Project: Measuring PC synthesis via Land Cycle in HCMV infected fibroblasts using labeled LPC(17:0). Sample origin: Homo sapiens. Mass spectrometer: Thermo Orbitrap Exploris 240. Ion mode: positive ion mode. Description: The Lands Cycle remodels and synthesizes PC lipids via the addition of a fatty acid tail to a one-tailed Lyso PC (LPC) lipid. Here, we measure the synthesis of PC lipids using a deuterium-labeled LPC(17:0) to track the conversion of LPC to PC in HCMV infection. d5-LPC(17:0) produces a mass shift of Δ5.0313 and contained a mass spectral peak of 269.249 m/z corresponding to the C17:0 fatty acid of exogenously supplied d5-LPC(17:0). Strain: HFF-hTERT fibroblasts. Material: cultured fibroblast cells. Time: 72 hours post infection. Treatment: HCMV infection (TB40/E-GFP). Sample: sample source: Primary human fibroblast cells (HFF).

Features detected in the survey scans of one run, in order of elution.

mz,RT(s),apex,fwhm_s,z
784.6967,707,7.0e5,4,1
756.6657,707,5.3e5,4,1
735.5472,707,3.0e5,4,1
1316.1278,707,2.5e5,3,1
946.7855,707,9.4e4,6,1
1295.2346,707,9.0e4,3,1
964.7387,707,8.9e4,11,-
537.1658,707,7.3e4,13,-
429.0885,707,6.8e4,4,-
741.6293,708,4.6e5,4,1
941.8360,708,2.5e5,8,-
884.7701,708,8.1e4,12,-
704.5172,708,7.7e4,16,-
503.4135,708,7.0e4,7,-
860.7699,709,3.4e5,9,-
683.5739,709,8.3e4,4,-
521.4393,709,7.2e4,37,-
843.6837,709,1.7e5,7,1
1242.1110,709,1.3e5,3,1
895.6990,709,8.4e4,11,-
864.8013,710,4.3e5,6,1
909.8582,710,2.1e5,5,-
865.7262,710,7.0e4,9,1
919.7150,711,1.8e5,6,1
940.8323,711,3.2e5,8,-
1035.8338,711,1.0e5,4,-
481.4251,711,7.2e4,19,-
830.7200,711,6.9e4,4,-
968.8635,712,7.6e5,7,1
710.6810,712,5.2e5,5,1
682.6496,712,3.9e5,4,1
661.5319,712,3.2e5,6,1
925.7963,712,2.8e5,6,-
926.8529,712,2.7e5,6,1
878.8158,712,2.3e5,6,1
861.7737,712,1.9e5,9,-
1450.2793,712,1.7e5,4,1
1890.6949,712,1.7e5,3,1
1347.2650,712,1.6e5,3,1
696.6651,712,1.5e5,6,1
1572.4290,712,1.3e5,4,1
713.5462,712,9.5e4,6,1
910.7850,712,8.7e4,11,1
654.6179,712,7.3e4,4,-
1028.9772,712,7.1e4,4,-
536.4001,712,6.9e4,21,-
1313.1872,712,1.4e5,3,1
410.3477,712,9.9e4,13,-
470.3685,712,7.8e4,20,-
549.4877,712,7.5e4,8,-
683.3190,712,6.8e4,38,-
678.3634,712,6.8e4,8,-
673.5916,713,8.7e4,3,-
760.6968,714,3.8e5,5,1
1318.1422,714,2.4e5,4,1
711.5475,714,1.6e5,5,1
746.6808,714,1.1e5,5,-
732.6653,714,3.0e5,5,1
693.6293,715,7.4e4,3,-
927.7413,716,2.0e5,5,1
810.7546,717,8.0e5,6,1
890.8169,717,7.2e5,7,1
894.8483,717,6.3e5,5,1
1006.8795,717,5.8e5,4,1
904.8317,717,3.5e5,8,1
869.6995,717,1.9e5,7,1
992.8642,717,1.4e5,4,-
702.5428,717,1.4e5,10,-
881.8353,717,1.2e5,6,-
978.8483,717,9.7e4,11,1
921.7152,717,8.4e4,11,1
964.8333,717,8.0e4,5,-
575.5033,717,6.9e4,9,-
802.7345,717,2.0e5,6,-
815.7096,717,1.4e5,5,1
471.2141,717,1.2e5,154,-
721.5893,719,8.6e5,4,1
692.6341,719,7.2e5,5,1
697.5894,719,6.9e5,4,1
886.7852,719,1.7e5,8,1
758.6809,719,1.6e5,6,1
737.5632,719,1.1e5,4,1
772.6965,719,9.0e4,5,-
713.5634,719,8.2e4,3,-
776.7277,719,8.1e5,4,1
786.7122,719,2.7e5,4,1
762.7124,719,2.4e5,5,1
1320.1582,719,2.2e5,4,-
931.8513,719,1.5e5,9,-
734.6808,719,1.4e5,3,-
1033.8983,719,1.2e5,8,-
743.6453,719,1.2e5,5,-
1371.1780,719,9.9e4,3,-
497.3816,719,7.7e4,31,-
953.7572,719,7.0e4,8,-
1370.1744,719,6.8e4,3,-
736.6969,720,6.0e5,6,1
708.6658,720,5.1e5,5,1
750.7338,720,4.6e5,4,-
1321.1614,720,3.2e5,3,1
